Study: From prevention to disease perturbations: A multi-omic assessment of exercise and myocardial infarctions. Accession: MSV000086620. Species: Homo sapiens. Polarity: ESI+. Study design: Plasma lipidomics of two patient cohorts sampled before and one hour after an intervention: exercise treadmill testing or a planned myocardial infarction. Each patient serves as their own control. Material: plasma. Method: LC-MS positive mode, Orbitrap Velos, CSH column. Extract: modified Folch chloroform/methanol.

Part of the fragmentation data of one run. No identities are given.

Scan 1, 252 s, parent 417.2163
strong (>30%): 119.0853 120.0886
medium (5-30%): 101.9161 121.0924 176.9580 194.0181 256.1621 329.2552

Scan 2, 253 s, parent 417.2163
strong (>30%): 119.0713 120.0558
medium (5-30%): 127.0062 133.0163 278.0901 295.0766 296.0545 297.0838
weak (<5%): 91.0724 92.1164 97.0350 117.1244 118.1119 121.0789 128.1125 134.0284 145.0493 150.9777 247.0971 248.1681 259.1680 260.1433 277.0591 279.0714 280.1610 398.2517

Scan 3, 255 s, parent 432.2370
strong (>30%): 396.2888 414.3146 415.2403
weak (<5%): 243.9727 271.2460 298.2268 318.2708 318.8781 319.8594 320.9808 322.0164 322.7983 347.0028 371.6516 374.1389 376.4505 378.3190 388.8402 391.7721 397.0969 413.4281

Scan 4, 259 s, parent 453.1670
strong (>30%): 396.1036 435.2780
medium (5-30%): 185.0002 247.0009 259.1727 319.0131 337.1169 352.1624 371.1249 393.0924 394.9334 397.1975 407.3812 409.4594 417.3525 421.1163 434.3213 436.3557
weak (<5%): 208.9625 210.0486 245.2455 281.3017 301.0585 303.0526 341.4106 357.3308 363.1838 389.2683 394.2637 406.3306 408.2891 411.6749 416.3925 422.9666 425.2211 444.1718

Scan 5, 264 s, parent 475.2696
strong (>30%): 341.1266 415.1982 416.2000 417.1944 429.3961 456.6577 457.4142
medium (5-30%): 195.1143 207.0638 221.2278 262.2600 280.9232 297.1737 303.1184 307.0202 311.1335 347.4024 355.2425 359.1245 368.7924 376.9797 397.3084 399.3453 401.1505 412.3449 413.2279 418.0803 419.2891 428.0293 430.2751 432.0929 436.8188 439.2315 443.2574 444.4298 458.3026

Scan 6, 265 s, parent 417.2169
strong (>30%): 119.0220 120.0401
medium (5-30%): 121.0674 127.0058 295.0774 296.0837 297.0561
weak (<5%): 91.0515 92.0425 109.0623 115.0382 117.0505 118.0078 128.0678 133.0265 133.9963 151.1540 247.0961 248.1595 249.2174 259.0865 260.1197 277.0744 278.0827 279.1391 280.1147 399.1942

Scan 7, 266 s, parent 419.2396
strong (>30%): 119.0624 120.1472 197.1015 275.2578 401.3662
medium (5-30%): 149.1104 223.1900 237.1596 263.0488 289.1698 293.3095 299.2091 303.1211 305.1048 333.8299 345.2160 355.1621 359.2348 360.7031 361.3304 363.2768 369.3833 374.8754 376.9493 383.4229 387.2887 400.3720 402.3744 410.9433
weak (<5%): 159.0180 177.1761 251.1838 276.6967 302.3221 375.7480 396.4839

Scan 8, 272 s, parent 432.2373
strong (>30%): 415.2270
medium (5-30%): 320.9721 322.9331 387.3911 396.2762 413.3495 414.2875
weak (<5%): 134.9967 167.0775 210.8928 231.8266 281.1513 288.1584 297.1311 309.3118 310.8780 311.8934 316.3814 318.9078 321.9716 327.0945 342.1018 343.3753 347.0180 348.7403 350.9331 370.1751 373.9880 378.1920 388.2597 390.9912 394.7196 397.1692 400.3117 415.8855 424.2773

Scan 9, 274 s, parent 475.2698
strong (>30%): 340.9299 415.2484 416.3033 430.0975 457.3165
medium (5-30%): 215.1365 220.8216 263.1817 271.3221 299.2347 303.2336 327.2480 329.1803 352.0259 355.2000 357.1221 372.1992 377.0379 378.4061 387.7769 390.1885 411.0963 413.2726 417.1479 418.0095 419.4091 420.4146 425.0948 431.1964 432.9160 436.8872 439.3831 452.8122 456.1342 458.2896
weak (<5%): 343.9945

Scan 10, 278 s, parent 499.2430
strong (>30%): 365.1597 425.0020 439.0820 441.2453 481.2119 482.2833
medium (5-30%): 164.9482 235.1740 253.0441 278.1889 279.2701 357.1681 363.3325 399.2058 406.7981 413.2729 413.9681 414.7975 416.7285 420.5139 433.2589 436.3102 437.3109 440.1613 452.8838 453.9540 455.0740 455.9321 457.0018 463.3043 467.5369 469.4547 473.8625 480.3546 489.9089 491.0216

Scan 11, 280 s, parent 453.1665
strong (>30%): 435.3061
medium (5-30%): 317.2311 318.3397 371.1234 377.1516 393.0646 395.1591 407.3079 408.3732 412.2144 416.9619 434.2592 436.3267
weak (<5%): 133.0711 210.0713 233.1059 256.9247 261.2772 277.2030 288.2660 289.0992 295.1780 307.2558 319.2398 323.3969 336.8661 352.2019 365.3178 367.1100 369.0257 391.3596 397.2187 409.2284 421.4877 430.2527 446.3769

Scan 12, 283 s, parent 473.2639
strong (>30%): 339.0857 415.2450 437.4056 455.3346 456.2200
medium (5-30%): 163.2054 165.0051 200.7774 209.0231 221.0475 223.1232 329.1488 330.1023 340.1206 341.1818 343.0380 349.2104 357.3087 363.1112 371.2470 374.9691 380.8805 385.2260 387.9239 390.8812 393.0855 399.3397 409.3854 412.8689 416.0818 420.7703 428.2581 428.9980 431.1981 434.9664 441.3532

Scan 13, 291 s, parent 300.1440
strong (>30%): 244.0313 272.2104 282.1566 283.1561
medium (5-30%): 108.0078 187.1007 199.1241 214.7584 236.2447 240.0436 241.2175 244.7524 254.0775 256.1339 258.1268 259.0181 264.0594 268.1682 270.2802 271.2327 281.2593
weak (<5%): 95.0953 126.0828 133.0234 139.1745 141.1854 154.1575 165.0878 168.0208 223.1410 229.8496 242.2254 257.1188 262.9540 276.9093 290.7636

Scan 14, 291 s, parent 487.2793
strong (>30%): 128.9531 164.9259 371.1614 469.3341
medium (5-30%): 90.9753 286.3304 368.1036 469.5378

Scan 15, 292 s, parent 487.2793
strong (>30%): 469.0780
medium (5-30%): 137.0771 149.1224 249.2606 301.2271 342.2068 357.2410 359.1736 360.1912 367.1989 389.2403 397.0947 399.3568 402.9084 405.0055 406.0840 425.1495 427.2298 428.1736 429.1621 429.9586 441.2842 443.2969 445.2974 446.0634 450.1869 451.2287 452.0681 455.3595 457.4592 464.7393 470.2015 479.5597
weak (<5%): 309.8995 384.8546 401.9818

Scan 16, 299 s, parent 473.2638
strong (>30%): 413.1325 415.1277 455.3789
medium (5-30%): 263.2531 318.1555 320.9323 322.9655 329.1833 332.1848 334.2778 335.3263 339.2132 353.2956 357.2198 358.2324 371.0192 373.1842 380.4635 387.1601 388.9810 391.0749 393.4490 401.3490 401.9702 409.9020 412.1648 414.2741 417.0388 427.2642 428.4748 429.2849 435.0630 436.3866 437.3535 446.8751 456.1841

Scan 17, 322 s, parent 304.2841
strong (>30%): 122.0464
medium (5-30%): 74.0532 256.2136 286.2890 287.1446
weak (<5%): 85.1212 86.0458 88.0671 106.0683 118.0395

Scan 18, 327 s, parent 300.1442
strong (>30%): 240.0299 282.2520 283.1749
medium (5-30%): 132.0975 155.1335 156.1628 168.1178 195.1367 199.1924 200.0096 225.1995 232.1674 241.0166 242.0349 243.1995 254.2545 255.9897 257.1725 259.1035 260.8391 265.0873 270.1208 281.2798
weak (<5%): 71.0381 141.1738 182.2259 208.1077 227.2104 246.3122 253.2492 279.2945

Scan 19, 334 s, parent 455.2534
strong (>30%): 395.0987 397.0486 436.6999 437.3769
medium (5-30%): 183.9979 199.1561 295.3604 318.0934 322.1883 325.1820 339.2177 347.8442 353.1210 362.2148 369.9370 370.9848 373.3000 396.2917 408.4569 410.7038 412.6733 414.2952 417.2706 419.2126 428.9247 438.3264 446.8409
weak (<5%): 226.2780 305.2558 327.2495 341.2107 343.8100 344.9608 353.7798 379.2818 381.0842

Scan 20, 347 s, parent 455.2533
strong (>30%): 395.2705 397.1285 437.2687
medium (5-30%): 272.9603 311.1760 345.0565 356.2013 370.0258 371.0332 374.0397 409.0753 411.0881 419.1642 425.3373 438.3293 446.0543 446.7358
weak (<5%): 209.1378 213.1273 228.1159 256.1371 304.1187 314.2206 336.4043 337.1788 378.9930 383.3382 396.0710 398.1985 399.2041 402.1838 410.3281 413.3948 419.9296 422.2474 443.6909

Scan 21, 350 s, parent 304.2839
strong (>30%): 122.0737 256.2815 286.2874
medium (5-30%): 118.0473
weak (<5%): 74.0649 86.1055 88.1004 224.2531 256.8953 268.2278

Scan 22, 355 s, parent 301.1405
strong (>30%): 240.9583 245.1433 283.1665
medium (5-30%): 168.1789 171.0647 187.2330 198.8499 231.0730 240.2291 254.2552 255.2336 258.9987 273.2218
weak (<5%): 128.9227 166.1795 173.2167 179.1023 185.0651 203.2201 207.1098 210.9519 216.9347 225.2298 227.1425 243.0536 259.8467 263.0863 271.0786 284.2250

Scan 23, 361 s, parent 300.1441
strong (>30%): 199.1168 240.0456 282.2770 283.2101
medium (5-30%): 89.0393 104.1047 106.0685 142.0916 152.9279 168.0187 187.0535 189.1723 200.1666 215.0254 223.1944 241.2197 245.0422 254.1433 257.1190 263.2175 281.1204
weak (<5%): 80.8681 86.0684 98.1327 167.0660 175.2036 176.2247 184.9694 188.0413 192.1182 220.0244 225.1981 230.2719 237.2042 242.0774 258.9503

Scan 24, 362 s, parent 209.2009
strong (>30%): 148.9776 167.0771 191.0045
medium (5-30%): 139.1823
weak (<5%): 81.0439 113.0435 121.0969 128.9562 163.0890 181.1626

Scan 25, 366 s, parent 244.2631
strong (>30%): 62.0070 244.2599
medium (5-30%): 57.0683 71.0475 85.0882 226.2191

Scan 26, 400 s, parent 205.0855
strong (>30%): 140.9334

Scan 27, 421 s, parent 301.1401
strong (>30%): 244.2490 254.2411 255.2886 283.2593
medium (5-30%): 167.0131 173.1534 199.1691 240.2746 241.2793 243.1505 245.0944 259.1699 282.2720 284.2770
weak (<5%): 116.1534 119.1197 120.0939 127.1325 137.1791 161.1993 171.1549 177.1822 185.1815 204.9357 242.0852 256.1835 257.1924 258.1166 259.9260 265.2799 269.0358 273.3185

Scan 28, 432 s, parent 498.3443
strong (>30%): 184.0346 185.0500 479.3961 480.3474
medium (5-30%): 186.0630 478.5061
weak (<5%): 104.1335 124.9812 481.0644 498.3432

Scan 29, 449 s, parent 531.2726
strong (>30%): 119.0648 133.0387 235.1555 243.0770 307.0725 397.1735 411.1433
medium (5-30%): 157.0461 217.1001 237.1380 247.1043 261.0870 279.0897
weak (<5%): 111.0355 117.0702 129.0885 151.0764 159.1515 171.0932 177.0758 187.0784 199.1179 205.0953 211.0060 220.1031 229.1267 245.0670 253.1165 259.1134 263.1321 277.0832 295.0595 395.1745 411.7725 513.3297 514.4245

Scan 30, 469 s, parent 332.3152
strong (>30%): 122.0476 284.3401 314.3224
medium (5-30%): 313.6682
weak (<5%): 86.1230 118.0707 252.2081 270.2334 285.1623 288.2874 290.2327 296.2158 315.2626

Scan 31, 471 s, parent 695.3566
strong (>30%): 184.0731 639.3922 677.4308
medium (5-30%): 325.2870 414.9095 540.8825 609.4291 610.1987 635.5144 637.4691 638.4843 651.4662 657.3831 659.1052 665.0647 676.5019 678.5043 686.0837
weak (<5%): 185.1897 341.3313 387.2676 395.3235 443.3480 524.6453 575.3679 592.1763 597.6905 616.4350 621.5662 634.2856 649.5561 652.5573 656.5222 659.7479 660.5708 667.8949

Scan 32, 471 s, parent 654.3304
strong (>30%): 184.0730
medium (5-30%): 104.1073 113.9289 156.0730 249.2308 249.9014 259.1663 332.3103 355.9743 373.1708 411.8651 419.4543 463.2203 531.0974 569.2742 581.2411 638.6101

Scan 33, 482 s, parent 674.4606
strong (>30%): 545.1855 601.2643 657.3575
medium (5-30%): 527.1894 583.2920 600.1401 639.3475 656.6978
weak (<5%): 379.2301 489.2134 504.3051 589.1475 602.1863 603.3016 614.2137 615.2393 655.8099 658.0604 671.4145 672.4308

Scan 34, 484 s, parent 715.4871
strong (>30%): 655.4937 657.4988 658.3661 679.4240 697.3472 698.5006
medium (5-30%): 184.2131 283.3379 437.2178 439.2670 459.1397 501.3995 532.4354 533.4803 539.2883 545.3727 595.5103 612.1263 617.5411 625.3567 630.3706 633.3707 638.8663 641.4270 656.3748 659.4023 671.2242 672.3107 673.3080 677.4238 713.1598
weak (<5%): 269.2567 455.3287 504.4866 527.2721 688.4973

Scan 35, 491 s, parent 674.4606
strong (>30%): 545.3061 601.3237 656.5867 657.4846
medium (5-30%): 184.1490 504.4059 527.3661 544.5104 583.3987 589.5017 600.2742 614.2967 615.3774 639.5295 674.4698
weak (<5%): 329.3581 379.2267 393.2516 394.1796 395.2575 460.3679 524.2549 531.6744 532.4007 571.1785 590.2518 602.1818 613.5991 616.3666 631.4137 638.3692 655.4661 658.3807 665.8601 671.5991 672.6120

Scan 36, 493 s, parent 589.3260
strong (>30%): 504.4136 531.2873 571.4556
medium (5-30%): 370.1530 486.2374 507.1954 514.3331 529.2764 530.4137 545.2510 553.4171 570.5062 572.3853
weak (<5%): 164.9317 291.2137 307.3298 309.1969 335.2241 397.2626 413.4198 431.3156 437.0146 445.3612 459.4197 475.3943 477.3094 485.3604 489.3231 490.3535 503.1298 505.1388 516.5677 528.1901 532.4249 551.2933 580.9256

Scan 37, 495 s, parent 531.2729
strong (>30%): 119.0585 133.0149 235.0957 243.0267 307.0583 397.1428 411.1550 471.2411
medium (5-30%): 151.0840 237.1065 247.1337 261.1793 277.1404 279.0593 295.0885 472.3260 513.3469
weak (<5%): 111.0635 129.0324 157.0417 159.1762 171.1051 187.1823 199.1104 201.1629 205.0522 211.0856 217.1398 229.0771 245.1104 253.1579 307.7686 449.1319 485.3742 495.4252 512.3652

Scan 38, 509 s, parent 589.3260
strong (>30%): 119.0851 128.9534 180.0636 184.0730 270.2794 489.2900
medium (5-30%): 95.0291 154.8419 163.1156 205.0718 289.9598 442.2858 513.1583 543.0292 555.3154

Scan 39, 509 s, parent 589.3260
strong (>30%): 531.3350 553.3883 570.3372 571.4846
medium (5-30%): 183.9691 294.1317 309.3294 333.2425 339.3612 397.3809 447.3528 448.3291 449.2767 455.3755 457.3888 469.4686 473.1826 489.3351 504.3178 506.8651 507.5447 528.4488 529.3307 530.3901 543.4129 547.3938 572.3026 580.6649
weak (<5%): 371.1604 392.2643 413.3700 429.3510 474.0815 498.6512 549.2139 557.5128

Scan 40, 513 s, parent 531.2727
strong (>30%): 119.0835 133.0294 235.1518 243.0760 307.1077 397.2026 411.1770
medium (5-30%): 199.1641 237.1140 247.1979 261.1214 279.0874 471.2813 472.3253 495.4541 513.4689
weak (<5%): 111.0472 151.1012 157.0161 161.1375 171.1544 177.0771 187.1160 205.1150 217.1004 220.1432 229.1899 245.1990 253.0448 277.0971 295.0782 363.3988 395.3780 412.0790 494.3833 512.3845
